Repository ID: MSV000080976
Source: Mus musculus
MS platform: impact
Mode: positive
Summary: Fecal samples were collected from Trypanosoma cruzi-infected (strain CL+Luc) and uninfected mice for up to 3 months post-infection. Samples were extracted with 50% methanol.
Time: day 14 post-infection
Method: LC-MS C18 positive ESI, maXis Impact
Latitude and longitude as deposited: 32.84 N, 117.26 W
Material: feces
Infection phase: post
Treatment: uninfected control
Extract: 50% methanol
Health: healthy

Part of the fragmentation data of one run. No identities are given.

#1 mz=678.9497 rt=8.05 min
99.0856:3 103.0434:3 117.0960:7 131.0741:3 157.1075:3 175.1390:6 233.1763:3 289.1275:2 313.2000:4 331.2120:2 347.1707:3 389.2539:3 405.2103:3 579.3382:3 637.3809:5 649.4329:2 677.4069:2 678.9396:100

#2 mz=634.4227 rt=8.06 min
87.0501:29 103.0436:52 117.0954:100 157.1221:26 161.0850:34 175.1366:62 233.1807:39 313.1984:36 375.1984:38 389.2538:28 433.2387:39 447.2936:26 491.2838:55 549.3242:46 605.4051:45 605.9145:24 607.3672:41 608.3639:23

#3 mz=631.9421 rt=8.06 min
103.0441:48 115.0816:32 117.0954:100 157.1265:43 161.0845:31 175.1378:66 186.1290:21 233.1785:42 313.1998:22 317.1572:20 331.2126:22 375.2021:29 389.2535:20 433.2433:35 491.2816:36 549.3264:25 605.4067:23 605.9147:25

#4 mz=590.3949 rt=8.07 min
117.0946:15 121.1044:7 131.0761:38 149.1006:7 175.1366:10 313.1983:7 331.2133:7 389.2544:16 403.2337:8 411.3577:21 447.2892:10 461.2764:8 505.3363:11 554.3745:100 554.8752:70 555.3781:35 555.8836:11 587.4272:7

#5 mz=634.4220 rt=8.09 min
99.0869:37 103.0451:60 117.0964:100 157.1093:40 157.1258:31 175.1368:67 233.1818:28 313.2031:31 371.2420:28 375.1999:66 389.2547:43 433.2410:62 447.2898:31 491.2805:67 549.3262:57 605.4107:72 605.9122:40 607.3654:45

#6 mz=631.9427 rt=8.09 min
99.0843:23 103.0443:36 117.0960:100 157.1076:24 157.1279:34 175.1375:70 186.1272:32 233.1792:39 331.2118:21 375.1991:27 389.2528:32 433.2421:42 491.2839:28 549.3282:30 605.4085:26 605.9086:26 607.3679:32 628.4235:41

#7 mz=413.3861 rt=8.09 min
121.1038:3 149.1008:100 150.1041:12 151.0788:18 174.1089:3 175.1155:7 189.1315:42 190.1341:4 191.1088:6 203.1475:7 205.1262:3

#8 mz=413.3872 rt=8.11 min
95.0893:2 149.1008:100 150.1035:12 151.0794:10 174.1071:6 175.1156:8 189.1319:46 190.1337:6 191.1103:7 203.1466:8 205.1263:6

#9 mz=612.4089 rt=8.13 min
99.0861:20 115.0789:24 117.0596:30 117.0955:80 175.1371:81 186.1287:34 233.1800:29 313.2050:34 331.1749:39 331.2102:35 389.2188:49 429.2889:24 447.2632:30 447.2913:25 505.3031:59 583.3973:100 583.8987:45 609.4356:20

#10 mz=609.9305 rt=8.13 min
99.0857:37 115.0793:25 117.0589:43 117.0964:100 157.1068:29 175.1389:44 184.0822:26 233.1788:33 255.1561:26 331.2120:21 389.2102:34 389.2537:42 447.2602:35 505.3062:43 563.3440:34 583.4005:80 583.8945:49 607.0617:29

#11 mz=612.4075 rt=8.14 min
99.0869:29 117.0605:45 117.0947:100 157.1073:30 175.1380:64 233.1822:29 279.2395:33 291.2194:24 331.1713:25 389.2169:55 389.2549:35 447.2591:78 505.3004:75 563.3417:56 583.3951:95 583.9008:71 584.3978:35 609.3580:26

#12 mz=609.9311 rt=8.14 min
117.0594:30 117.0962:100 157.1046:29 157.1264:28 175.1021:28 175.1375:75 186.1278:27 233.1775:43 255.1593:29 331.1760:34 389.2167:51 389.2542:26 447.2586:57 563.3531:32 583.3940:83 583.8928:77 606.4049:43 607.3885:32

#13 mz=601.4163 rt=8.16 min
99.0867:11 115.0790:10 117.0597:18 117.0962:22 175.0995:12 175.1387:14 233.1748:8 319.1964:22 325.2165:18 337.2074:100 338.2110:18 355.2168:12 389.2159:19 447.2582:14 505.2996:18 563.3463:8 599.4227:17 601.4075:23

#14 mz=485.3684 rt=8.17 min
161.1386:1 186.0716:1 197.0825:2 321.2787:39 322.2841:6 323.2859:1 482.2569:4 482.3687:4 483.2531:2 483.3797:19 485.3613:100

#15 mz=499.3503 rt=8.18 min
163.0760:13 279.0906:14 481.3310:24 482.3297:15 496.3601:11 497.2443:15 497.2909:22 497.3322:73 497.3627:100

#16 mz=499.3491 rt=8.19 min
177.0929:4 184.0797:2 191.0751:2 481.3291:4 497.2812:4 497.3624:9 499.3428:100

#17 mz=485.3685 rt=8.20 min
321.2789:12 399.3289:5 482.2628:5 482.3730:8 483.2564:2 483.3825:100 485.3652:30

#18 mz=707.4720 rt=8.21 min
103.0444:56 117.0958:100 157.1077:25 157.1261:26 175.1367:79 186.1308:25 233.1770:58 313.1982:30 331.2114:33 347.1691:27 389.2527:37 405.2136:36 447.2933:29 463.2531:33 521.2930:28 579.3361:40 637.3809:49 695.4214:49

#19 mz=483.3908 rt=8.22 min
165.0956:3 187.0399:2 194.1289:2 321.2797:5 399.3255:2 453.3708:4 454.3670:2 480.3162:4 481.2563:18 481.3676:33 483.3845:100

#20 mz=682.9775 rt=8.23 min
99.0859:25 103.0448:22 108.0925:23 117.0959:100 157.1101:21 157.1259:29 175.1379:69 205.1131:23 233.1787:54 361.1859:20 389.2542:20 419.2255:26 447.2981:21 477.2698:25 535.3104:24 593.3536:29 651.3982:28 679.4562:21

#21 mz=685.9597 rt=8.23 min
103.0449:30 115.0790:24 117.0958:100 157.1070:28 157.1262:30 175.1365:70 186.1303:24 233.1790:35 313.2023:26 361.1837:43 389.2520:51 419.2269:44 447.2952:27 477.2704:43 535.3115:40 593.3525:40 651.3943:35 656.4409:20

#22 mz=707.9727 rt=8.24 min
99.0869:39 103.0440:31 115.0815:33 117.0958:100 157.1250:25 175.1373:90 186.1292:36 233.1785:30 313.1983:25 347.1720:30 389.2529:45 405.2121:34 447.2915:26 463.2553:28 521.2925:30 637.3823:35 678.4529:30 695.4150:48

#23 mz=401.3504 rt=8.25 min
95.0912:10 97.0702:57 109.0699:100 109.1066:10 110.0744:9 121.1061:9 123.0851:17 133.1058:7 135.1216:9 147.1211:10 149.1374:10 159.1217:7 161.1377:9 175.1523:7 177.1325:8 299.2395:19 383.3340:27 384.3381:8

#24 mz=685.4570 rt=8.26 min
103.0447:49 115.0785:28 117.0955:100 157.1069:35 157.1256:28 175.1376:94 186.1289:40 233.1782:51 313.2039:26 361.1820:26 389.2546:47 419.2304:47 447.2939:35 477.2667:54 535.3106:39 593.3495:37 651.3873:61 656.4380:32

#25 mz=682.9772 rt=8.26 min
99.0854:30 103.0453:44 108.0912:21 115.0796:29 117.0959:100 157.1065:37 175.1362:68 186.1282:25 233.1772:35 313.2016:23 331.2168:23 389.2563:24 419.2245:40 477.2657:44 535.3073:37 593.3528:32 651.3942:45 679.4626:46

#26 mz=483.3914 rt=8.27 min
187.0428:7 321.2831:23 363.1904:6 409.3058:6 453.3706:14 480.2802:7 481.2653:15 481.3682:100

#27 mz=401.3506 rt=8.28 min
95.0912:9 97.0702:65 107.0907:8 109.0698:100 109.1064:9 110.0734:9 121.1061:9 123.0851:18 133.1058:8 135.1216:9 147.1215:10 149.1373:8 159.1213:7 161.1372:8 177.1316:9 299.2408:14 365.3230:8 383.3335:23

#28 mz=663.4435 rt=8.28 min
103.0434:49 115.0813:36 117.0958:100 157.1073:45 175.1380:70 233.1790:40 313.2028:36 331.2127:33 375.2005:47 389.2526:46 433.2401:39 447.2942:56 491.2854:43 505.3387:42 549.3236:45 607.3669:45 634.4229:45 661.4650:66

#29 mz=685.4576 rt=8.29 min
87.0501:30 99.0857:31 103.0430:37 115.0821:42 117.0963:100 157.1074:26 175.1371:70 233.1797:33 331.2120:33 389.2496:32 419.2285:30 447.2958:21 477.2684:45 535.3113:35 536.3099:19 593.3494:26 651.3936:28 656.4443:25

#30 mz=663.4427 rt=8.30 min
103.0429:2 115.0798:2 117.0961:7 157.1096:2 175.1360:3 186.1286:2 233.1807:2 331.2149:2 375.2012:4 389.2517:3 433.2398:2 447.2946:2 491.2833:3 607.3697:3 634.4291:2 660.4209:3 661.4545:3 663.4327:100

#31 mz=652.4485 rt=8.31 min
99.0835:24 103.0428:64 117.0973:100 157.1277:24 161.0852:22 175.1369:70 233.1804:38 375.2027:22 376.2089:20 491.2803:37 549.3265:23 596.7179:20 607.3691:35 619.4024:32 649.4146:43 649.8979:19 650.0724:37 650.4117:34

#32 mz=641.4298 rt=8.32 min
108.0914:30 117.0588:63 117.0974:100 157.1083:33 175.1385:89 186.1288:52 233.1755:52 389.2225:57 389.2527:67 447.2627:50 505.3017:42 505.3337:33 563.3378:31 581.3887:29 581.7231:31 612.4163:60 612.9149:46 621.3833:30

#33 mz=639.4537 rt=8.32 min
108.0919:27 115.0788:26 117.0598:46 117.0963:100 137.1099:23 175.1355:71 186.1293:27 233.1797:55 371.2494:21 389.2147:48 389.2555:27 447.2580:42 505.3009:28 563.3364:26 612.4197:59 612.9160:39 621.3860:28 636.0775:25

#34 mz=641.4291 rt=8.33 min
99.0848:26 115.0793:28 117.0588:27 117.0961:90 175.0984:26 175.1371:72 233.1793:36 313.2005:39 331.1781:35 389.2184:52 389.2546:32 447.2609:52 505.3002:47 563.3380:65 612.4145:100 612.9177:84 613.4268:29 621.3843:35

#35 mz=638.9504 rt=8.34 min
99.0868:32 108.0918:31 115.0796:29 117.0591:44 117.0963:100 157.1080:38 175.1366:99 186.1300:26 233.1779:43 331.1700:25 389.2168:42 389.2505:43 447.2591:65 505.2990:54 563.3428:51 612.4233:76 612.9143:42 621.3792:58

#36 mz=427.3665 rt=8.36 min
135.0866:3 137.0999:5 139.0806:4 149.1007:11 151.0794:6 163.1152:13 165.0955:100 166.0975:10 175.1158:4 177.0952:12 177.1287:3 189.0940:3 191.1113:9 203.1117:8 205.1265:16 219.1425:4 231.1371:3 233.1597:3

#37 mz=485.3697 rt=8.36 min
483.3842:100

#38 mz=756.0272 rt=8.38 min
108.0910:28 115.0797:18 117.0960:100 133.0914:18 157.1092:23 157.1261:27 158.0788:18 175.1379:85 177.1154:23 186.1293:26 233.1784:37 389.2531:23 447.2955:16 449.2379:18 505.3368:22 623.3642:22 739.4464:26 752.5132:26

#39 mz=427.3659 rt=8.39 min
137.1013:11 149.1017:16 159.1226:4 163.1178:9 165.0950:100 166.0997:10 175.1168:4 177.0953:14 189.0960:6 189.1346:4 190.1040:4 191.1121:10 201.1301:4 203.1115:9 205.1254:17 219.1416:5 231.1426:4 427.3601:5

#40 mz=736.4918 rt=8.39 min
99.0853:24 103.0443:23 117.0958:100 133.0911:30 157.1075:38 157.1260:40 175.1374:70 186.1291:43 233.1773:36 313.1998:24 389.2544:44 405.2119:23 447.2950:32 463.2493:30 505.3355:22 579.3377:24 637.3766:38 695.4191:23

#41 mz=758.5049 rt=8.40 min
99.0860:27 115.0803:26 117.0962:100 133.0892:27 157.1077:47 157.1264:32 175.1373:64 186.1288:49 215.1490:30 233.1785:30 389.2542:32 391.1981:29 447.2897:26 507.2800:28 565.3221:29 623.3630:34 681.4089:41 739.4465:44

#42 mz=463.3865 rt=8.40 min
83.0916:4 95.0907:3 97.1080:4 149.1004:12 163.1159:8 165.0954:100 166.0983:8 175.1169:4 177.0941:8 191.1114:11 203.1106:6 203.1459:4 205.1263:18 217.1267:3 219.1428:7 231.1417:8 427.3599:21 428.3634:6

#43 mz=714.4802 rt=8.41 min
103.0449:35 117.0960:100 157.1257:36 175.1368:80 186.1285:24 233.1784:44 313.2005:32 331.2147:27 361.1849:23 389.2523:49 419.2295:23 447.2928:27 477.2717:29 505.3358:25 535.3109:37 593.3543:33 651.3915:31 709.4419:38

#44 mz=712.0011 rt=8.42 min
87.0494:26 99.0856:33 103.0445:39 117.0957:97 157.1071:33 157.1264:29 175.1376:100 186.1278:31 233.1792:56 361.1881:33 389.2518:33 419.2319:26 447.2968:34 477.2682:29 593.3513:34 651.3926:36 685.4658:28 709.4360:48

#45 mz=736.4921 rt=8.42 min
103.0441:29 115.0812:26 117.0964:100 157.1088:50 157.1253:36 175.1372:83 186.1288:55 215.1484:27 233.1766:52 313.2018:28 389.2525:46 405.2110:49 447.2945:37 463.2565:38 505.3318:41 521.2957:28 637.3837:34 695.4163:45

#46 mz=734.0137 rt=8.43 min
87.0490:21 99.0856:24 103.0432:22 108.0903:31 115.0787:19 117.0956:100 157.1084:31 157.1280:31 175.1371:70 186.1286:28 233.1791:44 389.2522:25 405.2098:30 447.2922:20 579.3414:22 637.3847:23 695.4224:33 730.4935:53

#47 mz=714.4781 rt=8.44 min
99.0861:26 103.0440:60 117.0958:91 157.1099:63 175.1378:100 186.1275:37 233.1791:66 313.2007:41 361.1861:48 389.2534:65 419.2280:42 447.2951:46 477.2690:36 535.3075:48 593.3475:38 651.3961:63 685.9673:27 709.4349:57

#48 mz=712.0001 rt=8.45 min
103.0450:37 117.0952:100 157.1266:46 175.1382:82 186.1279:37 233.1779:55 361.1864:28 389.2542:40 419.2268:28 447.2934:32 505.3361:29 593.3512:35 651.3934:46 685.4625:28 708.4750:32 708.7908:38 709.1233:43 709.4376:60

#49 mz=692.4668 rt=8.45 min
103.0442:30 115.0800:27 117.0960:100 157.1081:29 157.1276:37 175.1368:90 177.1174:21 186.1276:32 233.1768:36 313.2029:26 375.2034:37 389.2502:47 433.2431:44 447.2959:39 491.2834:36 549.3264:29 607.3679:41 665.4067:39

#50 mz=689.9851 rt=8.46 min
103.0434:50 115.0800:30 117.0953:100 133.0891:27 157.1262:51 175.1372:93 186.1293:30 233.1794:43 331.2135:26 371.2403:25 375.2009:28 389.2512:31 447.2944:29 491.2887:49 505.3372:25 549.3271:33 607.3599:27 665.4055:37

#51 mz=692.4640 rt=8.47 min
99.0858:28 103.0442:38 117.0955:100 157.1077:30 157.1262:38 175.1376:55 186.1282:24 233.1782:47 313.2048:23 375.2029:33 389.2524:56 433.2398:62 447.2912:40 491.2868:32 549.3264:30 607.3691:50 663.4484:22 665.4093:50

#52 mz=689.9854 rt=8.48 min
87.0512:35 99.0849:26 103.0438:50 108.0913:34 115.0794:26 117.0971:100 133.0899:35 157.1235:29 175.1380:79 233.1795:52 375.1994:29 389.2524:27 433.2431:33 447.2929:38 549.3224:32 607.3648:28 665.4090:35 686.4641:37

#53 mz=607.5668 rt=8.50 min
95.0908:8 109.1061:12 135.1212:10 137.1375:8 149.1366:15 163.1519:13 175.1517:7 179.1830:9 189.1681:10 203.1828:12 205.1991:12 215.1844:7 217.1985:9 243.2151:11 257.2301:13 285.2626:13 369.3550:100 370.3584:28

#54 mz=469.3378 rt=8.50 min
187.0412:100 188.0450:12 205.0507:6 467.5532:3 469.3343:17

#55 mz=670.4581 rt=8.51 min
99.0856:31 115.0808:26 117.0600:31 117.0963:100 175.1370:89 186.1289:37 233.1792:30 313.1989:31 371.2391:24 389.2145:45 389.2519:37 447.2576:50 447.2936:33 505.3009:45 563.3503:35 621.3902:45 641.4360:57 641.9427:29

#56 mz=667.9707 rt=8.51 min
87.0499:41 115.0809:34 117.0603:35 117.0967:100 133.0896:30 157.1270:40 175.1375:81 186.1275:32 233.1779:49 389.2203:31 389.2526:36 447.2610:40 505.2967:67 641.4548:35 664.4506:26 664.7691:52 665.0956:64 665.4300:57

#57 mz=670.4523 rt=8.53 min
99.0864:26 117.0601:22 117.0962:100 157.1078:29 157.1274:24 175.1376:55 186.1288:32 233.1761:28 389.2159:53 389.2555:31 447.2587:33 447.2892:25 505.2997:42 505.3343:23 563.3416:40 621.3839:58 641.4423:39 641.9423:24

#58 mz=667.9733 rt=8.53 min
99.0859:20 108.0920:21 115.0799:23 117.0593:29 117.0960:77 133.0930:22 175.1366:65 389.2543:33 447.2614:34 447.2933:26 505.2960:23 505.3301:21 563.3438:23 621.3818:27 641.4391:24 664.7658:79 665.1000:100 665.4310:60

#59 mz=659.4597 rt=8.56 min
87.0497:33 99.0864:72 115.0811:67 117.0594:59 117.0962:68 133.0915:48 157.1270:47 175.1362:100 233.1762:53 313.1987:30 389.2217:43 447.2600:57 447.2922:40 505.2985:48 563.3584:31 621.3862:32 656.4250:44 657.4279:34

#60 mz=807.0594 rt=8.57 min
99.0851:28 103.0435:15 115.0817:22 117.0961:69 133.0888:14 157.1082:16 157.1269:25 175.1377:60 186.1295:24 233.1804:33 389.2538:29 447.2946:15 667.3922:22 783.4695:19 803.0368:44 803.5437:100 804.0396:49 804.5429:17
